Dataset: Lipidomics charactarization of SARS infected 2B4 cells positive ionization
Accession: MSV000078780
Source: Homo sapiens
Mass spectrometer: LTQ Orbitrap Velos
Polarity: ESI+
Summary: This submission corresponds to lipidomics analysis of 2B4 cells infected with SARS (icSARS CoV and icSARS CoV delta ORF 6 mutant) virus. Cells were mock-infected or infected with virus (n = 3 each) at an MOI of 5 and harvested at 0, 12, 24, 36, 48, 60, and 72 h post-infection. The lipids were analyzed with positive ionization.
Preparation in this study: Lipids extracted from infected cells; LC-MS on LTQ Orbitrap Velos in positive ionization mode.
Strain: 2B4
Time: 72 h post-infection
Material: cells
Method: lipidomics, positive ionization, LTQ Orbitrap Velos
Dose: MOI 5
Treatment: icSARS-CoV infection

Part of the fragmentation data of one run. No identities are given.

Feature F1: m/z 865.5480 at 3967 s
319.3669 1
339.9696 11
347.2974 1
361.3544 1
375.4186 1
463.3608 1
473.5220 56
490.3295 1
491.5168 100
509.3789 2
729.6611 1
734.6181 1
780.6012 2
783.6115 2
805.7170 1
806.6805 10
846.9947 1
848.0842 5
848.7058 7

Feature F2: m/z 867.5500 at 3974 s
291.3370 2
339.9799 13
341.0427 5
341.9858 9
347.4186 2
361.4178 2
375.4028 2
377.4508 2
473.5242 50
474.5341 31
475.5393 58
491.5164 82
492.5388 52
493.5262 100
494.2457 3
585.5953 2
682.6639 2
782.6138 33
807.6745 11
808.7221 17
849.7413 9
850.6342 28

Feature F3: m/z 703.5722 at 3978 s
183.9832 100
339.2377 3
340.3500 3
364.2355 13
365.2454 12
605.6107 1
647.6240 3
685.5941 19

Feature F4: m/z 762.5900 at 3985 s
184.0229 100
184.9976 28
186.0034 9
378.3502 3
506.5264 2
577.5782 27
621.5384 3
719.5604 1
744.5890 2

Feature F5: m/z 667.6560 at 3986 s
283.2350 38
284.3181 21
309.2875 15
310.2213 19
311.3042 16
383.2360 8
385.2497 5
411.3433 6
485.3920 5
516.2966 6
539.0261 5
543.5717 68
544.6088 37
554.4030 5
577.9457 6
606.1903 5
611.4412 52
614.9205 8
622.1071 7
649.6929 100
650.5836 14
659.0139 17

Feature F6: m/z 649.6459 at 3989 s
127.0990 12
141.1243 22
155.1195 37
169.1024 38
183.1678 36
197.1396 34
211.1596 38
225.2227 31
239.2242 53
253.2624 33
257.3154 11
267.2271 31
281.3075 18
297.2247 59
337.3687 81
339.3277 10
375.4161 92
393.4022 100
593.4666 32
630.6859 25
631.6825 60
632.6281 19

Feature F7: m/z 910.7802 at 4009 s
95.0854 4
97.1009 2
109.1001 2
123.1158 2
175.1449 2
184.0726 36
201.1642 3
215.0091 2
265.0065 3
283.0176 100
284.0206 18
286.9886 14
341.3029 5
342.3074 4
504.3860 2
563.4970 2
628.5309 7
637.5156 2
649.5196 2
650.5159 12
668.5206 2
684.9756 2

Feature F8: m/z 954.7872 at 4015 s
311.2226 3
351.1858 7
352.2687 3
603.5781 2
604.6783 4
606.6135 2
607.6779 2
609.5656 53
611.6511 3
625.5449 26
626.5734 50
649.5854 4
650.6306 4
671.5353 44
672.5484 100
673.6469 5
695.7003 2
697.5656 40
698.6995 4
818.7104 2
936.9492 4
937.8369 34

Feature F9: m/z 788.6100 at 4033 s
184.0042 100
184.9870 5
186.0921 2
506.4097 1
524.3624 3
531.5770 3
532.4536 2
545.5864 3
546.5264 2
559.4855 5
560.4750 2
603.5648 38
647.6499 5
729.5699 6
745.5159 3
770.7814 2
771.6139 2

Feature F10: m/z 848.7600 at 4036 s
521.5564 1
549.5490 100
550.2917 3
575.5861 16
577.5665 19
603.5809 39
604.2897 2
831.7778 15

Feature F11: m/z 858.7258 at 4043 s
184.0183 100
282.9665 8
339.2852 3
501.5214 5
519.5958 2
529.5952 3
530.5871 3
573.6471 4
575.5394 60
576.5289 45
577.5594 5
594.5702 3
599.6335 3
601.5654 3
603.5719 41
604.5720 29
673.6930 3
717.6450 2
799.6924 3
839.8304 14
840.7887 13
841.7242 6

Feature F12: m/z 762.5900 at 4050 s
184.0328 100
185.0158 25
186.0773 9
378.3301 3
385.4136 2
577.6364 21
621.5825 3
744.6782 3

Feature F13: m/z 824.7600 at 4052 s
496.4912 1
522.5285 2
523.5305 39
524.5302 100
525.5219 78
549.5432 31
550.5323 94
551.5237 87
552.5392 10
553.5345 7
577.5757 25
578.5563 88
579.5641 91
606.6370 1
607.5814 1
806.7754 9
807.7968 22

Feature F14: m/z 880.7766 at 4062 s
311.2336 5
535.5510 100
575.6301 7
576.5689 6
577.5297 3
578.6631 2
597.5504 82
598.5344 57
599.5634 27
600.5667 16
601.6409 3
603.6450 2
604.5701 3
609.6061 15
621.5607 7
623.5556 45
624.5498 25
625.5598 28
626.5704 22
627.5580 2
821.6925 13
863.8116 48

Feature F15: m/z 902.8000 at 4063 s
340.3359 1
575.6561 1
576.5635 2
577.5995 3
578.6068 5
579.6584 6
601.5847 22
602.5895 75
603.5987 95
604.5970 32
605.5993 32
628.5969 2
629.5851 5
630.6265 2
631.7034 4
867.8298 12
884.9614 3
885.8372 100
886.4874 4

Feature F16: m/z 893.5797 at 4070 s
319.3117 1
333.3522 1
340.0457 10
347.3566 1
361.3965 1
375.3830 1
403.4267 2
417.5058 2
501.5590 65
519.5595 100
611.5619 2
636.5844 2
637.6288 1
808.6677 1
875.8555 2
876.6247 7

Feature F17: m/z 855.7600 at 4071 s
311.2722 5
312.2147 3
509.5278 67
510.5461 100
550.6077 3
570.5334 3
571.5115 16
572.5162 35
573.5356 11
574.5188 7
596.5192 5
597.5300 29
598.5396 69
599.5518 22
600.5607 30
601.5486 9
609.5696 4
610.5794 19
626.6868 6
795.6843 5
796.6735 5
838.7711 59

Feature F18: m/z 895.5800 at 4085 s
264.1993 5
339.9484 5
501.5322 22
502.6762 17
519.5404 25
520.5627 14
521.6217 39
549.6147 8
550.6093 12
590.6294 6
598.5961 5
611.5353 37
612.5713 100
613.5737 26
625.6943 17
626.5781 29
635.5894 9
639.5630 7
640.6484 5
810.6379 11
878.1267 9
878.8884 15

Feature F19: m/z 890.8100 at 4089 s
575.5401 3
576.5870 6
577.5428 8
589.5789 25
590.5773 90
591.5673 100
592.6656 2
602.6475 1
603.6003 12
604.5702 43
605.5729 50
606.2279 2
617.5895 2
618.5842 6
619.5997 8
633.6573 1
634.7063 2
754.6508 1
855.8992 3
872.9807 2
873.8231 44
874.4843 1

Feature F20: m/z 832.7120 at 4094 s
184.0007 100
185.0524 5
510.5867 2
535.5236 3
547.5496 3
549.6000 2
550.5248 3
561.5570 20
574.6530 2
575.5443 6
576.5748 4
577.5233 3
589.6567 2
594.6332 3
649.6565 3
691.7310 3
705.6874 3
706.6321 8
773.5948 7
774.6224 3
814.7747 4
815.8605 15

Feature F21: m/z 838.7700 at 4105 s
524.5367 7
525.5219 6
537.5388 21
538.5427 51
539.5590 44
550.5505 12
551.5484 25
552.5502 37
553.5626 35
563.5588 29
564.5573 98
565.5438 100
566.5500 7
567.5726 5
577.5654 11
578.5736 36
579.5822 41
592.5886 13
593.6003 16
653.5600 10
820.8271 5
821.8234 19

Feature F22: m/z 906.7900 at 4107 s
114.8538 13
148.8447 13
184.0726 100
225.0858 13
277.8459 13
374.9981 16
413.1757 14
449.3293 14
472.0907 12
497.7134 15
649.5189 29
650.5115 37
792.5025 13

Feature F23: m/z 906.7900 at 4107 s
552.6424 4
573.5892 16
574.5508 21
600.7073 11
605.6359 15
606.5554 8
607.6161 11
621.6266 7
622.5034 12
623.5901 32
624.6063 19
625.6001 4
628.6729 6
633.6940 5
646.6347 4
649.5743 100
650.5688 73
651.6255 5
652.6818 5
678.6852 6
847.8438 9
889.8497 20

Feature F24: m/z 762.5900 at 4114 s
184.0217 100
185.0009 26
186.0121 11
378.2805 3
505.3991 1
577.5768 20
621.6981 3
744.5519 2
745.6747 1

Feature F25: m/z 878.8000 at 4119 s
549.5499 1
550.5350 4
551.5496 3
577.6161 31
578.5913 99
579.5389 100
580.2301 5
603.5916 11
604.5927 39
605.5770 48
606.5950 2
607.5655 1
632.5980 2
633.6181 2
843.8102 1
860.8339 1
861.8419 29

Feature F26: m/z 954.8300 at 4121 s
296.2170 1
313.2597 3
314.2030 3
342.2933 1
605.6032 7
606.5988 18
607.5933 18
626.5277 4
627.6544 4
631.6760 2
632.6294 3
633.6152 3
651.5891 3
652.5922 13
653.5848 19
654.5975 14
655.6058 17
680.7507 3
681.6478 4
919.9518 4
937.8602 100
938.9138 1

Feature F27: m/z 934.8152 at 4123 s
283.0378 9
287.0453 6
311.2053 9
587.6503 8
589.6667 65
606.6731 7
624.5994 8
626.7167 7
629.5894 9
630.7170 8
635.5597 18
648.6976 6
649.6173 22
650.6792 15
651.5640 36
652.5752 39
674.5034 49
675.5368 12
677.6419 8
875.4802 6
916.8256 10
917.9188 100

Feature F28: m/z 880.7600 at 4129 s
240.2621 1
550.6625 1
571.4692 2
577.5643 14
578.5959 7
579.5603 19
580.5679 25
581.5659 16
595.4826 2
599.5351 100
600.1683 4
603.5778 6
604.5640 2
605.6008 8
606.5873 12
607.5882 8
623.5587 20
625.5551 48
627.5661 1
653.6995 1
821.7092 2
863.8517 8

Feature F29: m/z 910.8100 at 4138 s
283.0186 20
313.2224 12
314.2712 9
369.3373 5
564.6059 14
565.5695 8
579.6470 11
580.5638 19
605.6022 5
606.5989 8
625.6021 16
626.5374 42
627.5436 28
628.5624 27
649.6182 15
650.5341 100
651.5549 5
652.6359 3
653.5630 12
654.6169 27
892.8379 23
893.7891 27

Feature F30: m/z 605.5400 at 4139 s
135.0561 8
149.0768 7
151.1120 6
163.1066 5
165.0967 6
247.2267 23
248.2405 14
249.2308 6
265.2357 100
266.2386 63
267.2284 28
293.2586 12
321.2680 21
322.2674 15
323.3360 8
339.2797 10
340.2900 14
341.3031 12
530.5419 15
531.5355 19
548.5940 5
549.5418 5

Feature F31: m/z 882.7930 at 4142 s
537.5718 18
577.5829 10
578.6072 7
597.5530 4
598.5685 3
599.5646 100
600.5657 67
601.5862 4
603.5828 5
604.6171 4
609.5943 3
623.5790 1
625.5726 53
626.5806 34
627.6032 6
628.5938 3
865.8515 9

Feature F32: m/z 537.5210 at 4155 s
113.1552 5
123.1201 4
127.1453 14
141.1073 14
151.1470 5
155.1262 19
169.0777 14
183.2280 9
225.1984 38
239.2018 17
257.2919 7
263.2430 21
281.2398 91
282.1678 11
283.0357 5
297.2728 26
299.2837 4
504.1888 29
505.2062 9
518.8699 9
520.0977 100
521.2059 36

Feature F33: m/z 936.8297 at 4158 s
283.1116 6
589.5927 28
590.5587 3
591.5961 5
605.7399 3
629.5621 5
635.5085 4
637.5422 13
639.5759 3
651.5870 14
652.6431 14
653.6094 9
654.6507 11
675.6337 6
676.6304 21
677.6871 5
680.0336 4
680.7746 3
880.8492 3
918.8859 5
919.8711 100
920.5730 7

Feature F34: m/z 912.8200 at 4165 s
283.1141 18
284.0857 6
289.3089 8
341.3293 7
554.6586 9
563.8232 6
564.6652 13
565.7134 12
572.5825 9
605.7036 8
606.6881 11
613.6326 8
627.5621 51
628.6022 100
629.5887 11
630.6899 30
651.6586 8
652.6052 57
655.6970 8
656.7135 11
894.8834 64
895.8944 95

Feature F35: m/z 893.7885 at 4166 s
295.2310 3
313.2299 14
369.2902 5
563.5865 100
564.5000 2
577.5651 3
578.5647 2
579.5739 4
580.5728 2
592.5972 3
593.5930 7
594.6078 5
605.6030 2
611.5970 47
619.6194 3
620.5850 3
625.5538 2
637.5989 8
651.5764 26
653.5964 15
875.8641 8
876.9327 4

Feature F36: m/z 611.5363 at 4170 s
141.0672 9
155.1808 14
169.2139 12
199.1139 10
213.1963 13
215.1963 9
225.1747 35
227.1057 9
263.3082 14
281.2234 76
295.2195 100
297.2291 13
307.3438 11
313.1979 20
329.3102 10
351.2472 20
355.0431 36
356.0649 39
357.1383 13
369.2835 92
371.2428 46
593.6127 21

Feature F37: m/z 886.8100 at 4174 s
282.9748 7
537.5494 11
538.5746 22
539.5714 22
564.6251 3
565.5498 3
587.6216 3
601.5905 3
602.5457 4
603.6233 3
604.5468 3
611.7310 2
612.6608 8
613.5749 12
626.5536 5
627.5773 5
628.6049 3
629.6386 4
630.7398 2
631.5900 4
868.8823 6
869.8550 100

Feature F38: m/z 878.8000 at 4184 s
550.5676 1
551.5424 4
552.5527 4
553.5019 3
565.6871 3
575.5555 4
576.5745 14
577.5814 50
578.5880 73
579.5706 100
580.5739 16
581.5729 15
591.5527 6
603.6168 10
604.6058 35
605.5896 61
606.5704 7
607.6031 8
633.6788 1
819.7702 2
843.9264 2
861.8508 24

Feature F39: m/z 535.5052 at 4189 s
121.0471 12
123.0502 14
135.0811 21
137.1167 8
149.1155 14
151.1409 9
163.2086 9
165.2029 8
177.1475 14
191.1770 7
219.2264 11
225.1874 23
237.2232 11
263.2724 11
269.2791 12
281.2179 39
289.3047 48
295.2140 8
307.3011 100
503.0981 16
519.1666 33
526.8092 8

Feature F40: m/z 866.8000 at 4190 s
538.5143 3
551.5416 8
552.5552 21
553.5639 23
563.5792 7
564.5619 25
565.5637 44
566.5643 53
567.5474 58
577.6025 16
578.5671 57
579.5760 68
580.5942 15
581.5760 14
591.6000 24
592.5804 79
593.5787 100
594.5584 3
606.6158 8
607.6028 13
621.7151 3
849.8446 23

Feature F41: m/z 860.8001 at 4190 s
124.9999 2
184.0724 100
185.0761 21
186.0769 5
229.0416 2
236.0272 4
249.9639 1
283.0175 19
284.0220 5
353.3454 1
458.4272 1
513.2903 1
558.5200 2
578.5212 3
751.2401 2
806.3753 2

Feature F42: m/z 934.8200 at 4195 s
601.7037 6
602.5799 24
603.5923 8
604.6234 10
605.6735 28
606.6906 31
607.6769 20
625.6628 26
627.6813 7
632.7201 14
633.6400 31
634.7023 37
635.6698 30
649.5781 100
650.5980 43
651.6828 24
652.6476 15
653.6324 37
674.6296 9
677.6687 15
678.6221 42
917.9355 52

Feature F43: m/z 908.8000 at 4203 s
577.6585 31
578.5891 69
579.6174 54
580.6182 54
581.5897 35
605.5954 26
606.6265 61
607.6373 97
608.6639 100
609.6213 58
623.5728 49
625.5862 22
626.6332 29
633.7212 26
634.5961 32
635.7105 18
648.6417 20
649.6195 20
651.6161 30
652.6259 23
890.7607 24
891.8832 86

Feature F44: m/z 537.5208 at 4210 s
99.0671 9
113.1457 8
123.0764 8
127.1213 11
137.0453 6
141.1439 16
151.1000 4
155.0990 21
169.1289 17
183.1950 9
225.1751 40
239.1931 19
263.3020 22
281.2090 100
282.1738 19
297.2590 28
309.2981 8
504.1423 16
505.1819 5
518.8242 8
520.0684 69
521.1669 14

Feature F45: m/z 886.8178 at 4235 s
184.0724 100
283.0177 21
284.0217 4
318.8168 2
559.3415 2
601.5107 4
602.5071 3
603.5137 3
604.5234 3
607.5493 3
628.5211 3
629.5244 3
630.5294 3
746.7247 3
845.2592 2

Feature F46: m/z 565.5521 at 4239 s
123.0535 13
127.0303 20
137.1752 13
141.0607 21
151.1306 12
155.1100 30
169.1363 40
183.1938 26
197.1501 19
225.2376 33
239.2433 63
253.2097 68
263.2379 14
281.2383 67
291.2784 27
297.3411 26
308.3653 15
309.2897 100
325.3216 31
327.3663 14
547.4999 30
548.4384 13

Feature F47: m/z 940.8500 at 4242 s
317.3049 3
591.6335 4
592.5723 10
593.7097 18
594.8187 3
612.7333 2
613.7211 7
627.7208 5
634.6979 4
637.7188 3
639.7397 5
640.7892 3
641.6898 9
655.7597 6
656.7036 16
658.6870 7
659.7018 12
681.1185 3
683.7012 3
922.8954 24
923.9189 100
924.6653 3

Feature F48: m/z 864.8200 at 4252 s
537.4355 4
551.5641 14
563.5727 30
564.6048 24
565.5718 82
577.5790 46
578.6752 4
579.5413 24
589.7972 8
590.7828 21
591.5815 100
592.5819 5
593.6758 7
604.6770 2
605.6135 9
607.5878 3
609.6904 2
619.7037 2
733.7437 3
782.6055 6
846.6819 5
847.8274 56

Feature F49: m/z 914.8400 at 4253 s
283.0536 16
289.2789 8
345.3916 8
565.7875 21
566.7066 14
587.6559 27
607.6642 11
608.6501 17
617.7897 6
629.5325 18
630.7333 40
631.6057 20
632.7059 24
633.5403 8
640.7649 10
641.6116 13
653.6496 6
654.6840 27
658.5673 13
659.6309 18
896.9797 55
897.8648 100

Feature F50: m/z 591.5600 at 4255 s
123.1188 16
135.0978 25
149.0884 24
169.2040 23
177.1852 26
183.2089 21
193.1253 17
253.2468 38
265.2755 65
279.2543 33
289.3335 35
290.3029 49
291.3131 68
307.3203 49
308.2799 82
309.3810 100
317.2876 17
323.3421 32
335.3260 37
535.4451 30
573.6215 20
574.5200 43

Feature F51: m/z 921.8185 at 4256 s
119.9417 5
145.1015 6
159.1171 8
159.1544 6
164.8007 6
187.1471 9
197.1295 7
197.7643 6
199.1463 7
201.1625 16
215.1771 15
222.9880 6
295.2396 17
313.2509 100
339.2917 7
450.4658 6
453.7588 5
513.5634 6
591.5579 9
651.5359 12
668.6606 5
921.8167 43

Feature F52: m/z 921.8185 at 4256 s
295.2622 2
313.2079 15
369.3479 4
577.5361 2
591.5855 100
592.4932 3
593.5878 3
607.5947 2
611.5505 6
619.6561 3
620.5875 5
621.6765 3
622.7016 4
637.6894 2
639.5821 43
651.5694 25
653.5571 17
667.6844 3
679.6871 3
681.7312 2
903.8967 12
904.9363 4

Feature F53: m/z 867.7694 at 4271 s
537.6398 12
551.5919 9
552.6365 17
563.5807 26
564.6920 9
565.5842 47
566.5591 100
579.6454 34
580.6035 78
585.6469 58
586.6382 13
589.6658 7
593.6052 38
594.5957 86
608.6913 6
611.5875 19
612.5576 6
613.6740 8
782.7073 14
849.4991 6
850.4543 4

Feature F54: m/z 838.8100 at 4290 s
95.0852 10
109.1019 13
110.9559 7
162.7982 7
184.0724 100
198.1723 6
236.0278 23
243.2909 7
537.4839 11
551.4990 24
565.5160 34
581.3449 6
665.5576 7
673.6688 7

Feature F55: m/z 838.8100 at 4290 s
236.0603 4
537.4695 15
538.6240 18
539.6512 12
551.5359 37
563.5865 13
564.6022 29
565.5655 100
566.5502 8
567.5361 9
578.6403 5
579.5961 10
593.6533 7
653.6099 36
654.6349 4
658.7098 6
723.5087 4
754.6870 3
779.6692 14
780.7687 5
820.7421 4
821.7400 17

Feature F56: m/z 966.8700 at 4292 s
313.3575 7
314.2560 6
369.4066 8
370.2825 6
619.7201 21
620.7377 51
621.7570 44
626.6901 10
635.7474 7
654.7763 18
665.7558 7
666.7881 12
667.5978 11
680.9512 5
693.7201 7
709.7022 7
726.6597 5
881.5793 6
884.7685 7
907.4662 8
908.4325 6
949.8724 100

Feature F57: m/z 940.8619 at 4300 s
591.6248 31
593.7086 6
594.6610 18
595.7438 15
627.7734 7
628.7132 3
629.7368 5
639.6278 3
641.7146 8
653.7004 4
654.8926 4
655.7114 6
656.7276 9
657.6276 7
658.6550 8
667.7502 7
680.3260 3
681.4989 4
684.5900 6
855.8162 8
922.6799 14
923.8813 100

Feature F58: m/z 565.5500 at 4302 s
113.1472 9
127.1502 9
137.1172 5
141.1364 14
155.1999 16
169.2205 21
183.1523 26
197.2235 13
225.2633 7
239.2825 22
253.2469 40
257.2883 13
263.2831 8
267.2797 5
281.2438 46
282.3256 9
291.2933 29
297.2631 32
309.2811 100
341.4160 5
547.5287 18
548.4100 15

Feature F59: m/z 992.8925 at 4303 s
494.8126 3
623.3544 2
625.5647 2
635.7062 3
637.5139 2
645.7461 26
646.7742 6
647.8641 5
651.5618 3
663.7189 5
693.7197 10
694.4821 2
719.7006 3
721.6739 11
733.5189 2
736.6122 3
856.5650 4
907.7000 3
949.2985 2
957.9478 3
975.8871 100
976.7511 4

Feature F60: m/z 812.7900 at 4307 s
184.1100 37
185.1058 5
207.9797 9
236.0848 5
474.5311 5
537.6118 8
538.5836 17
539.6571 21
605.6979 7
627.5894 100
628.4562 9
631.7565 4
632.7885 3
650.7620 7
673.6614 5
725.5886 8
727.7134 4
752.9268 6
753.5779 16
769.5933 3
794.8222 12
795.7292 15
